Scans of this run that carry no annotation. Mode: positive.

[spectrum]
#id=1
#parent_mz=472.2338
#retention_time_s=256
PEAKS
184.1056[13]
183.1023[100]
182.0958[11]

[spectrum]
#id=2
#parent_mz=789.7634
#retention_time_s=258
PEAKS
789.7664[4]
708.8965[4]
593.2535[5]
565.2570[5]
494.1840[8]
416.2813[6]
358.2175[12]
331.1218[13]
313.1178[4]
246.1809[13]
245.1313[28]
227.1744[5]
219.1332[6]
218.1420[9]
217.1366[100]
217.0799[5]
216.0997[8]
213.1601[6]
199.1809[8]
185.1658[11]
173.1206[4]
172.1147[16]
147.1124[12]
141.1013[4]
136.0770[7]
129.0976[5]
104.0542[8]
86.0968[5]

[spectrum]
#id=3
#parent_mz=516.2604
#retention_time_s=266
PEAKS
516.2587[4]
514.3228[2]
513.3140[2]
498.2438[1]
483.3333[1]
472.1651[2]
449.3445[2]
448.3415[4]
430.3368[2]
302.1575[2]
269.1592[1]
247.1678[2]
227.1284[2]
213.1423[2]
212.1377[13]
212.1049[2]
211.1343[100]
211.0983[7]
210.1280[12]
198.1245[1]
197.1184[20]
196.1114[5]
183.1011[1]
168.0907[2]
161.1353[1]
159.1171[2]
136.0621[2]
109.1011[1]

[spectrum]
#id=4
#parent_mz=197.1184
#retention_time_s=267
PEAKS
197.1176[100]
195.1066[10]
184.1024[7]
182.0962[47]
181.0907[22]
180.0805[11]
168.0807[5]
166.0771[7]
165.0715[8]
157.0910[5]
156.0841[9]
156.0542[5]
155.0847[39]
154.0755[13]
153.0696[8]
153.0194[7]
150.0713[5]
136.0433[6]
131.0652[6]
128.0597[6]

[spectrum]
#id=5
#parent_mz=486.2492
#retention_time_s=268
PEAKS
198.1212[14]
197.1179[100]
196.1118[12]
183.1020[2]

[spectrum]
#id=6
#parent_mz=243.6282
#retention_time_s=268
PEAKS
200.0733[2]
199.1331[2]
198.1230[13]
197.1177[29]
196.1127[6]
194.0733[2]
184.1062[21]
183.1495[2]
183.1020[100]
182.0945[32]
181.0862[7]
172.0408[2]
171.1063[2]
170.0557[2]
169.0864[4]
168.0899[5]
166.0763[5]
165.0729[3]
164.0800[2]
163.0853[2]
163.0589[4]
156.0939[2]
152.0915[2]
146.0596[4]
130.0744[3]
117.0453[2]
102.0457[2]
81.0736[2]

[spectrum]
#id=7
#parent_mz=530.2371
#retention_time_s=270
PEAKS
528.3112[7]
527.2985[8]
512.3412[2]
465.2986[3]
375.1699[2]
321.1188[1]
304.1370[2]
297.9676[1]
241.1498[3]
241.0999[2]
231.0924[1]
226.1148[14]
225.1131[100]
224.1053[13]
204.1751[1]
197.1195[3]
185.1415[1]
184.1043[8]
184.0868[9]
183.1030[23]
182.0995[4]
177.0739[1]
175.1585[1]
172.0679[1]
144.0619[2]
137.0425[2]
107.0866[3]
104.0505[2]

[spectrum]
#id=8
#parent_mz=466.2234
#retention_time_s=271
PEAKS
466.2217[7]
464.1992[2]
449.2576[3]
369.1976[2]
337.0100[2]
322.2308[2]
320.9840[2]
316.8785[2]
269.1855[3]
254.1409[3]
237.1151[3]
209.1222[4]
202.0246[2]
199.0957[2]
198.1199[20]
197.1187[100]
196.1113[9]
193.0946[2]
192.0568[3]
184.0991[7]
183.1027[25]
182.0916[2]
166.0667[2]
159.1170[2]
158.1168[3]
147.0601[2]
126.0901[2]
95.0637[3]

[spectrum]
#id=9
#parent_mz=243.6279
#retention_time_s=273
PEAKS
200.1060[5]
199.1303[2]
198.1214[12]
197.1177[100]
196.1111[9]
184.1057[12]
183.1022[86]
182.0950[22]
181.0869[9]
180.0809[2]
173.0437[3]
172.0386[19]
170.0774[2]
169.0892[3]
168.0850[2]
166.0768[3]
163.0631[3]
155.0824[2]
154.0708[2]
153.0689[2]
146.0593[4]
145.0521[2]
144.0438[14]
116.0482[5]
109.0659[2]
99.0640[9]
92.0500[3]
91.0502[3]

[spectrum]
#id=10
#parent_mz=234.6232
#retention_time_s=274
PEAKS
202.8599[6]
201.0762[9]
198.1301[22]
197.1184[67]
196.1099[9]
194.9859[7]
184.1048[39]
183.1015[100]
182.0940[35]
181.0868[13]
181.0574[7]
172.0393[10]
169.0875[6]
167.0695[14]
164.0687[6]
163.0622[6]
158.0517[7]
155.0813[9]
145.0515[6]
144.0450[14]
131.0870[8]
130.8303[7]
116.0488[8]
99.0625[8]
97.9409[7]
92.0519[10]
91.0465[12]
90.0327[9]

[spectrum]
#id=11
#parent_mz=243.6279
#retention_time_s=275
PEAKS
200.1059[5]
198.1230[14]
197.1173[73]
196.1102[12]
184.1061[11]
184.0765[3]
183.1024[100]
182.0944[21]
181.0869[10]
180.0793[3]
177.0814[2]
173.0407[2]
172.0385[16]
171.1003[2]
170.0783[2]
169.0898[2]
166.0768[5]
163.0612[2]
155.0851[4]
146.0574[3]
145.0490[3]
144.0434[7]
134.0593[2]
129.0575[4]
116.0511[4]
99.0633[6]
92.0536[3]
91.0491[4]

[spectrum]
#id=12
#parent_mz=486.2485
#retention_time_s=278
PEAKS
198.1209[10]
197.1177[100]
196.1115[13]
182.0948[2]

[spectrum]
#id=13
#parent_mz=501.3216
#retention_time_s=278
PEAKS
484.3199[2]
464.2885[2]
447.2432[2]
425.2309[2]
388.1454[2]
380.2666[1]
305.1322[1]
302.2223[1]
279.1666[2]
269.1323[1]
235.1554[1]
213.1183[2]
212.1001[24]
211.0978[100]
210.0898[11]
201.1507[2]
199.1510[2]
197.1200[7]
185.1294[2]
185.0937[2]
184.1039[3]
184.0872[3]
183.1022[11]
183.0647[1]
175.1485[2]
173.1347[4]
147.1201[2]
95.0854[2]

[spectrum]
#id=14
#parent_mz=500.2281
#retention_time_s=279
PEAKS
213.1038[1]
212.1003[14]
211.0967[100]
210.0921[7]
197.1154[1]
184.0849[6]
183.1017[10]

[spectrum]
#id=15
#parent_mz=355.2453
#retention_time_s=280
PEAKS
355.2424[100]
353.2326[6]
291.2418[5]
289.2121[5]
231.0852[6]
223.1525[8]
213.1635[11]
211.1476[10]
199.1483[6]
190.0629[5]
189.1731[5]
185.1329[11]
185.0129[5]
173.1303[5]
161.1282[8]
159.1157[9]
157.0992[5]
155.9756[5]
147.1177[5]
145.1328[4]
145.0993[6]
139.0773[6]
131.0904[5]
131.0094[5]
109.1040[7]
109.0641[7]
107.0861[10]
105.0709[5]

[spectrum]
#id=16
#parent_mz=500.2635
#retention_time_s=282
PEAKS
500.2626[21]
485.2388[2]
213.1408[1]
212.1364[16]
211.1329[100]
210.1267[8]
198.1207[5]
197.1174[35]
196.1107[3]

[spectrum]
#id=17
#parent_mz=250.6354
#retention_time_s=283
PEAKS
242.0774[2]
213.1430[2]
213.1061[1]
212.1407[5]
211.1358[6]
210.1252[3]
200.0681[2]
198.1215[19]
197.1180[100]
196.1125[13]
195.1005[4]
190.0484[2]
184.1068[2]
183.1050[5]
183.0687[2]
182.0932[4]
181.0868[5]
180.0877[2]
170.1006[2]
168.0880[2]
167.0858[2]
166.0750[3]
164.0775[2]
163.0613[4]
158.0647[2]
155.0811[4]
147.0435[4]
146.0636[4]

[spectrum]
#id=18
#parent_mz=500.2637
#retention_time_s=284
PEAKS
500.2626[17]
485.2422[2]
213.1402[1]
212.1368[15]
212.1006[2]
211.1332[100]
211.0968[12]
210.1270[12]
198.1212[7]
197.1177[46]
196.1112[7]

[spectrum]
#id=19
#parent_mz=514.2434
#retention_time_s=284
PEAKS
439.2979[2]
226.1140[13]
225.1126[100]
224.1061[8]
211.1328[2]
197.1187[1]
184.0872[8]
183.1014[33]
182.0954[6]
179.0881[1]

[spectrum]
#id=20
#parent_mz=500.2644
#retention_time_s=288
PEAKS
500.2643[6]
213.1400[1]
212.1368[16]
211.1338[100]
211.0985[7]
210.1272[6]
198.1218[2]
197.1181[13]
196.1116[4]

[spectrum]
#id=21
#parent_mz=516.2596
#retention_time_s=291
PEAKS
481.2950[2]
471.3155[2]
463.2857[2]
455.3114[3]
453.2995[5]
435.2865[2]
407.2963[3]
233.1534[3]
226.1158[18]
225.1130[100]
224.1064[9]
221.1546[3]
215.1431[2]
213.1624[2]
199.1481[2]
197.1286[3]
191.1423[2]
189.1272[2]
187.1514[2]
185.1338[3]
184.0856[8]
183.1021[26]
182.0950[4]
179.0913[3]
175.1473[5]
173.1310[2]
161.1303[2]
119.0852[3]

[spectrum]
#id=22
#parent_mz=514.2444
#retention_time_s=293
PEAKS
512.3049[4]
511.3022[5]
453.2969[1]
435.2923[1]
425.3060[1]
281.0861[1]
260.0172[1]
227.1172[2]
226.1163[15]
225.1134[100]
224.1090[7]
223.1459[1]
211.1359[1]
205.1606[1]
199.1468[1]
197.1147[2]
189.1621[1]
189.1279[1]
187.1490[2]
185.1333[1]
185.0893[3]
184.0849[11]
183.1821[1]
183.1020[14]
182.1003[2]
169.0244[1]

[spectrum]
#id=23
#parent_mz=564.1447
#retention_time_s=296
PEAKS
564.1444[100]
562.1497[7]
509.8538[1]
507.1432[3]
506.1320[22]
505.1315[61]
504.1441[1]
503.1352[4]
491.1184[1]
460.1452[1]
447.1357[1]
446.1198[5]
445.1353[1]
444.1458[1]
415.3408[1]
401.2329[1]
349.1577[1]
336.0694[1]
291.0892[1]
278.9797[1]
267.0962[1]
225.1110[1]
215.1219[1]
211.0972[1]
145.1023[1]
137.0482[1]
135.0007[1]
93.0573[1]

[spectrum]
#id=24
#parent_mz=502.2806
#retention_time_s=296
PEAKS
502.2796[15]
483.2892[2]
347.2748[2]
241.1546[2]
231.1683[1]
221.1533[2]
212.1371[7]
212.1009[12]
211.1335[28]
211.0973[100]
210.1596[2]
210.1279[3]
210.0909[10]
209.1485[2]
201.1633[2]
199.1460[2]
198.1217[11]
197.1179[32]
196.1137[6]
187.1456[2]
185.1280[3]
185.0932[2]
184.0871[5]
183.1043[12]
175.1475[1]
173.1358[3]
171.1196[1]
161.1336[2]

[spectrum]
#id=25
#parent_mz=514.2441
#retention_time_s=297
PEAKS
512.3060[1]
511.2993[3]
466.2616[1]
465.2533[2]
453.2950[1]
366.8799[2]
357.8821[1]
351.2695[1]
259.9901[2]
247.1100[1]
227.1210[4]
226.1586[1]
226.1161[16]
225.1134[100]
224.1074[8]
211.1341[7]
211.0985[5]
205.1273[1]
201.1626[3]
198.1065[1]
197.1175[7]
187.1080[1]
185.0920[1]
184.0869[26]
183.1013[3]
183.0765[2]
169.1295[2]
135.1181[1]

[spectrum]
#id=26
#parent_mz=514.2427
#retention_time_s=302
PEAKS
512.3049[3]
511.2955[3]
453.2986[3]
442.3178[2]
441.3068[2]
418.0738[2]
407.3009[3]
389.2839[4]
367.2227[2]
257.1404[2]
239.0556[2]
235.1640[3]
226.1181[21]
225.1135[100]
224.1092[7]
219.1381[2]
212.1355[3]
197.1212[3]
189.1677[2]
184.0881[13]
183.1021[38]
182.0965[4]
173.1314[3]
159.0870[2]
159.0714[2]
153.0029[2]
150.0653[3]
99.0820[2]

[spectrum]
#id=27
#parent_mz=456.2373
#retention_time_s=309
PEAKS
456.2318[2]
358.9660[2]
344.0659[2]
315.1595[2]
315.1096[2]
260.2111[2]
256.9167[1]
239.1400[2]
231.1392[2]
209.0910[2]
209.0428[1]
207.1214[2]
197.1203[2]
185.1373[2]
184.1050[14]
183.1024[100]
182.0951[11]
181.0863[5]
175.0001[2]
166.0781[2]
163.1498[2]
161.1253[1]
159.1165[3]
149.1324[4]
147.1183[3]
133.1001[3]
121.1015[2]
117.0683[2]

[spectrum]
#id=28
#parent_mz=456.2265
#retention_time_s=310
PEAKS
245.1550[6]
241.1947[8]
239.1412[6]
221.1326[4]
219.0846[5]
207.1214[43]
201.1656[4]
197.1265[9]
195.1005[7]
184.1057[11]
183.1026[100]
182.1009[8]
175.1458[5]
175.1103[7]
167.0713[6]
162.1122[5]
151.0575[9]
149.0500[5]
147.0793[4]
137.0433[4]
133.1067[5]
131.0880[6]
123.0768[8]
123.0254[18]
112.0166[5]
111.0254[5]
109.0605[4]
99.0253[4]

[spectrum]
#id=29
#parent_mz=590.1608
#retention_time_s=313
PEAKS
590.1598[100]
588.1652[7]
533.1479[3]
532.1497[18]
531.1477[55]
530.1548[2]
529.1512[4]
518.1339[1]
517.1335[1]
473.1419[1]
472.1335[5]
197.1177[3]

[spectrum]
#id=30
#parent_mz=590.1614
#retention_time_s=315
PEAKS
590.1603[100]
588.1646[6]
533.1499[3]
532.1511[19]
531.1468[52]
530.1522[1]
529.1512[4]
518.1402[1]
473.1336[1]
472.1331[5]
197.1171[1]

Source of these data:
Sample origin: Mus musculus
MS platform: impact
Study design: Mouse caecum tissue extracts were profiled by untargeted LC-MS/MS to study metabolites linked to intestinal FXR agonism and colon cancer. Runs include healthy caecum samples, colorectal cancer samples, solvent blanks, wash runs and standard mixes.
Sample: material: caecum tissue; method: C18 RP-UHPLC, Bruker Maxis Impact, positive ESI; extract: methanol-water (1:1); health: healthy
Study: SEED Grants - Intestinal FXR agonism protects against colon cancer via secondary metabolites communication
